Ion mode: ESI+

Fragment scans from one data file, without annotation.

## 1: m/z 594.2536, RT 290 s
85.029 (45), 133.065 (100), 145.050 (36)

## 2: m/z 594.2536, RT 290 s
133.065 (100)

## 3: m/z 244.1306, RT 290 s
181.122 (100), 182.125 (12), 188.051 (1), 190.072 (3), 197.057 (1), 198.058 (2), 198.149 (1), 203.104 (7), 222.149 (2), 226.180 (14), 227.059 (11), 227.184 (2), 228.056 (1), 244.131 (6)

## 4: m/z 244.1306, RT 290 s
180.984 (5), 203.104 (100), 221.115 (5)

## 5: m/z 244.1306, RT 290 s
79.022 (8), 84.960 (10), 203.104 (100)

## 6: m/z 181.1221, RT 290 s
181.122 (100)

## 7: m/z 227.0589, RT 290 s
181.122 (100), 182.125 (12), 190.072 (3), 198.058 (2), 198.149 (1), 203.104 (7), 222.149 (2), 227.059 (11)

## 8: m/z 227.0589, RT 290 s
92.028 (26), 107.086 (35), 116.005 (47), 134.979 (42), 135.116 (47), 152.989 (86), 158.953 (57), 163.112 (85), 167.004 (34), 197.056 (79), 212.993 (100)

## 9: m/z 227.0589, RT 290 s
79.022 (51), 134.979 (52), 135.117 (32), 152.989 (71), 158.954 (73), 163.112 (100), 197.058 (69), 212.993 (91)

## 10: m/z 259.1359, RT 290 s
79.021 (88), 84.960 (28), 134.956 (5), 135.116 (8), 150.951 (7), 152.950 (9), 162.973 (8), 163.111 (7), 180.983 (43), 181.122 (100), 196.956 (8), 198.953 (12), 198.994 (10), 240.987 (4)

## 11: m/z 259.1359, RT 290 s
79.022 (96), 84.960 (29), 92.027 (6), 102.970 (6), 134.956 (7), 136.952 (5), 150.951 (8), 152.949 (6), 152.967 (6), 162.974 (11), 163.113 (5), 178.945 (6), 180.984 (50), 181.122 (100), 196.957 (8), 198.954 (11), 198.994 (11)

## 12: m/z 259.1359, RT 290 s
79.022 (37), 84.960 (58), 150.951 (12), 152.950 (10), 152.967 (14), 162.973 (29), 168.961 (11), 170.961 (14), 180.984 (100), 181.122 (44), 196.957 (17), 198.955 (21), 198.995 (14)

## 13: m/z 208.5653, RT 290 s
181.122 (100), 182.125 (12), 188.051 (1), 190.072 (3), 198.058 (2), 198.149 (1), 203.104 (7)

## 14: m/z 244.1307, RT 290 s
79.022 (7), 203.104 (100)

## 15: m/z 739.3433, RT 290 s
739.343 (100)

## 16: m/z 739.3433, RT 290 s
174.091 (100), 739.341 (89)

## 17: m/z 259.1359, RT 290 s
61.011 (3), 79.022 (79), 84.960 (19), 134.956 (4), 135.116 (5), 150.951 (4), 152.950 (4), 152.966 (4), 162.973 (6), 163.111 (3), 180.984 (30), 181.122 (100), 196.957 (6), 198.954 (6), 198.994 (5)

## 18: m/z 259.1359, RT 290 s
79.022 (83), 81.070 (7), 84.960 (22), 92.029 (10), 98.975 (5), 135.117 (5), 136.952 (4), 150.951 (5), 152.951 (5), 162.974 (11), 163.112 (4), 180.984 (37), 181.122 (100), 194.999 (5), 196.957 (6), 198.954 (6), 198.995 (7)

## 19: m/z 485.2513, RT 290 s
162.974 (9), 167.013 (8), 176.009 (30), 177.007 (6), 191.978 (17), 195.949 (10), 199.988 (13), 204.001 (38), 219.011 (17), 219.973 (29), 221.006 (7), 223.944 (25), 227.983 (7), 236.976 (24), 240.988 (100), 242.983 (9), 245.027 (10), 247.005 (13), 255.963 (6), 256.960 (32), 264.971 (18), 273.963 (28), 275.959 (9), 282.015 (17), 301.958 (92), 302.961 (9), 303.953 (8), 319.002 (35)

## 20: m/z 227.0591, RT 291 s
79.022 (71), 134.979 (42), 135.117 (55), 152.989 (71), 158.953 (85), 163.112 (100), 167.004 (35), 197.057 (50), 212.992 (85)

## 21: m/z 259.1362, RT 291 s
79.022 (90), 84.960 (57), 102.970 (10), 134.956 (11), 152.950 (11), 162.974 (21), 180.984 (97), 181.122 (100), 196.957 (17), 198.954 (18), 198.995 (22)

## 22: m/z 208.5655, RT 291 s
79.022 (13), 84.960 (100), 102.970 (18), 125.986 (8), 134.920 (6), 134.978 (8), 135.117 (5), 143.997 (27), 152.989 (9), 162.008 (7), 163.112 (10), 167.954 (9), 185.006 (6), 185.964 (28)

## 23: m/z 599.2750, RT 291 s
599.274 (100)

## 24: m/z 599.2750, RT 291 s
110.096 (100), 599.273 (95)

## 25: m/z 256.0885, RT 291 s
175.983 (15), 176.989 (17), 180.984 (9), 181.988 (5), 182.985 (28), 184.985 (8), 217.082 (27), 219.101 (21), 237.009 (12), 256.089 (100)

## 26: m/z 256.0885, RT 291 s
81.070 (95), 98.975 (16), 133.959 (100), 149.954 (18), 151.969 (22), 176.988 (33), 177.948 (33), 194.999 (36), 195.959 (95)

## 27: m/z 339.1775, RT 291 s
175.983 (14), 176.989 (16), 180.984 (9), 181.988 (5), 182.985 (25), 184.985 (7), 217.082 (25), 219.101 (19), 237.009 (11), 255.003 (51), 256.089 (92), 256.998 (5), 257.087 (9), 258.997 (13), 260.001 (4), 260.999 (22), 262.998 (9), 295.096 (40), 296.093 (7), 313.003 (23), 334.222 (39), 339.177 (100)

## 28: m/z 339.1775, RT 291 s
79.022 (9), 339.177 (100)

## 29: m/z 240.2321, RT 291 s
240.232 (100)

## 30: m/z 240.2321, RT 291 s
79.022 (2), 81.070 (2), 84.960 (77), 92.029 (2), 102.970 (13), 104.107 (21), 120.981 (3), 134.979 (2), 152.989 (2), 162.973 (25), 180.984 (100), 181.123 (2), 198.995 (18), 203.999 (6), 240.232 (40)

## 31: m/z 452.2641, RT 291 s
92.026 (18), 452.265 (100)

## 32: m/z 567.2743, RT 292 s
92.029 (100), 567.270 (88)

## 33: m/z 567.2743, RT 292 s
92.025 (100), 92.031 (84)

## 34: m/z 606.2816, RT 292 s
567.277 (100), 567.778 (80)

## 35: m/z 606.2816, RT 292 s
92.029 (100), 567.274 (45)

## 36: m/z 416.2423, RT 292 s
70.066 (100), 314.175 (7), 416.242 (98)

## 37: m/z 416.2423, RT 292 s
70.066 (100), 314.176 (9), 416.242 (99)

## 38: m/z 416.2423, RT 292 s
70.066 (96), 416.242 (100)

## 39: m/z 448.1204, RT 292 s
185.964 (55), 191.953 (100), 209.964 (39), 233.981 (28), 293.986 (38), 311.995 (31)

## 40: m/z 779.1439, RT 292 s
217.014 (19), 217.082 (23), 218.016 (32), 219.010 (100), 219.101 (17), 221.005 (51), 222.010 (14), 225.009 (14), 237.009 (10), 249.090 (23), 255.003 (47), 256.089 (84), 258.997 (12), 260.999 (20), 262.998 (8), 295.096 (36), 313.003 (21), 315.049 (10), 334.222 (36), 339.177 (91), 340.181 (16), 370.107 (11), 398.238 (35), 403.194 (29), 459.225 (20), 479.162 (35), 487.063 (10), 779.144 (82)

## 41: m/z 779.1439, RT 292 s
92.027 (40), 273.039 (28), 287.055 (54), 298.046 (28), 313.034 (34), 316.056 (23), 317.066 (64), 617.092 (100)

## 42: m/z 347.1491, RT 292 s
343.154 (7), 347.149 (100)

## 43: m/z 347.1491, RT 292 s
347.148 (100)

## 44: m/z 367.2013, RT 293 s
367.201 (100)

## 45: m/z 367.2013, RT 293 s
367.201 (100)

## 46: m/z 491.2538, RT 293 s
303.177 (57), 491.254 (100)

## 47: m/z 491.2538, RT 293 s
110.096 (50), 491.254 (100)

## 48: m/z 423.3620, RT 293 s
92.030 (100), 423.361 (37)

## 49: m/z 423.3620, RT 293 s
92.025 (100), 92.031 (91), 423.358 (83)

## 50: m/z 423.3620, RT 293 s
92.027 (67), 423.362 (100)

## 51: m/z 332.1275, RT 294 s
311.613 (46), 314.623 (29), 319.600 (30), 320.103 (24), 332.128 (100)
